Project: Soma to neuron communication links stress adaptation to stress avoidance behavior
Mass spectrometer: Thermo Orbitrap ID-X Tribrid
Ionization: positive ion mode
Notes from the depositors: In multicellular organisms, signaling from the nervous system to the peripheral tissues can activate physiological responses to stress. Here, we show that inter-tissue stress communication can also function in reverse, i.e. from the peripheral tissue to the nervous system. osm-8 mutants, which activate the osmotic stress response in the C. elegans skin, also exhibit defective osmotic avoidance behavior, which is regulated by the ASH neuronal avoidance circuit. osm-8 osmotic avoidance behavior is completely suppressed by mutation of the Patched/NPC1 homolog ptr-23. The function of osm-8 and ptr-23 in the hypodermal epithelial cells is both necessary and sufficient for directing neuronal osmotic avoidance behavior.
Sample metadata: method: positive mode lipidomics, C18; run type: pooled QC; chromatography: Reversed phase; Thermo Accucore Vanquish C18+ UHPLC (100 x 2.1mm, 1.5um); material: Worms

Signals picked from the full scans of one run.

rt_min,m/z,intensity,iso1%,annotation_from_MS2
20.88,886.785,8.8e7,63,
20.88,904.832,2.7e7,66,C57H110NO6+
20.88,956.864,1.0e7,69,
20.88,796.739,6.8e6,63,
20.91,918.848,2.8e7,68,
20.91,970.879,8.3e6,67,
20.91,982.878,3.4e6,69,
20.93,848.769,1.5e8,58,
20.93,912.801,2.9e7,64,C58H106NO6+
20.93,810.754,7.3e6,64,
20.93,996.894,2.4e6,70,
20.96,829.798,3.0e7,58,
20.96,938.814,5.7e6,66,C60H104O6 [M+NH4]+
20.96,913.891,5.0e6,62,
20.96,857.829,4.0e6,55,
20.96,900.878,3.5e6,-,
20.98,860.769,1.6e8,59,TG 51:3; C54H98O6 [M+NH4]+
20.98,930.848,2.0e7,63,
21.01,944.864,2.5e7,69,C60H114NO6+
21.01,906.845,9.0e6,64,
21.03,874.785,1.8e8,62,
21.03,836.770,4.3e7,59,TG 49:1; C52H98O6 [M+NH4]+
21.03,900.801,3.8e7,65,
21.03,920.863,8.1e6,58,C58H114NO6+
21.06,958.879,2.4e7,71,
21.09,888.801,1.3e8,62,TG 53:3; C56H102O6 [M+NH4]+
21.09,926.816,8.3e6,66,C59H108NO6+
21.09,984.895,4.5e6,80,
21.11,862.785,1.5e8,59,
21.11,914.816,3.8e7,63,TG 55:4; C58H104O6 [M+NH4]+
21.11,932.863,2.4e7,64,
21.11,824.770,4.7e6,54,
21.11,998.911,3.4e6,66,
21.14,946.879,2.9e7,69,
21.14,940.832,7.9e6,67,TG 57:5; C60H106O6 [M+NH4]+
21.16,876.801,1.2e8,61,
21.16,850.785,3.0e7,59,
21.16,839.789,1.9e6,-,
21.21,902.816,1.5e8,62,
21.21,972.895,2.6e7,73,
21.21,934.877,8.6e6,68,
21.24,864.801,3.2e7,61,TG 51:1; C54H102O6 [M+NH4]+
21.24,928.832,2.4e7,68,TG 56:4; C59H106O6 [M+NH4]+
21.24,986.910,2.2e7,75,
21.26,916.832,9.7e7,64,TG 55:3; C58H106O6 [M+NH4]+
21.26,942.848,1.3e7,66,TG 57:4; C60H108O6 [M+NH4]+
21.26,954.848,2.9e6,68,C61H108O6 [M+NH4]+
21.29,890.816,1.3e8,62,
21.29,960.895,2.5e7,68,
21.32,974.910,2.5e7,70,
21.32,853.804,2.6e6,31,
21.34,904.832,8.4e7,61,
21.34,988.925,1.3e7,70,
21.34,948.892,8.4e6,62,C60H118NO6+
21.37,878.817,3.5e7,62,
21.37,962.908,7.7e6,69,
21.39,930.848,1.2e8,64,
21.39,1000.926,1.9e7,74,
21.39,958.879,1.6e7,-,
21.39,1014.942,1.5e7,76,
21.39,956.864,1.3e7,67,TG 58:4; C61H110O6 [M+NH4]+
21.39,977.929,3.4e6,-,
21.42,893.836,1.4e7,35,
21.42,867.820,2.2e6,29,
21.47,918.848,5.5e7,63,
21.47,369.351,1.1e7,28,
21.47,1002.939,8.5e6,69,
21.47,1333.322,6.0e6,95,
21.47,675.678,2.6e6,-,
21.49,944.864,2.2e7,67,TG 57:3; C60H110O6 [M+NH4]+
21.49,874.822,9.6e6,65,
21.52,906.848,2.6e7,63,
21.52,888.838,6.2e6,73,
21.52,970.879,3.2e6,73,TG 59:4; C62H112O6 [M+NH4]+
21.52,862.822,3.2e6,59,
21.52,1028.957,2.4e6,90,
21.52,991.945,2.3e6,34,
21.54,958.879,1.6e7,73,TG 58:3; C61H112O6 [M+NH4]+
21.54,902.853,5.4e6,67,
21.54,492.405,3.0e6,38,C30H54NO4+
21.54,984.895,2.4e6,82,TG 60:4; C63H114O6 [M+NH4]+
21.57,932.863,3.0e7,64,TG 56:2; C59H110O6 [M+NH4]+
21.57,876.837,1.7e7,62,
21.57,946.915,2.4e6,68,
21.57,960.931,1.8e6,75,
21.60,921.867,7.1e6,33,
21.60,1016.957,3.7e6,78,
21.62,946.879,2.8e7,65,TG 57:2; C60H112O6 [M+NH4]+
21.62,890.853,8.6e6,60,
21.62,972.895,7.7e6,72,TG 59:3; C62H114O6 [M+NH4]+
21.62,1030.973,2.2e6,78,
21.65,916.869,3.4e6,68,
21.65,864.838,2.4e6,62,
21.67,934.879,1.1e7,64,
21.67,478.389,5.3e6,33,C29H52NO4+
21.70,960.895,1.4e7,69,TG 58:2; C61H114O6 [M+NH4]+
21.70,988.926,3.3e6,67,
21.70,986.911,3.1e6,75,TG 60:3; C63H116O6 [M+NH4]+
21.72,904.869,7.9e6,64,
21.75,949.898,2.9e6,-,
21.75,932.899,1.8e6,69,
21.77,974.911,1.1e7,67,TG 59:2; C62H116O6 [M+NH4]+
21.77,391.284,5.6e6,26,
21.77,1000.926,2.2e6,79,TG 61:3; C64H118O6 [M+NH4]+
21.85,963.914,2.6e6,40,
21.95,1002.942,3.3e6,73,TG 61:2; C64H120O6 [M+NH4]+
21.98,1016.958,1.9e6,74,TG 62:2; C65H122O6 [M+NH4]+
25.22,436.342,2.2e6,-,C26H46NO4+
26.36,433.004,1.8e6,11,
26.39,268.998,8.4e6,7,
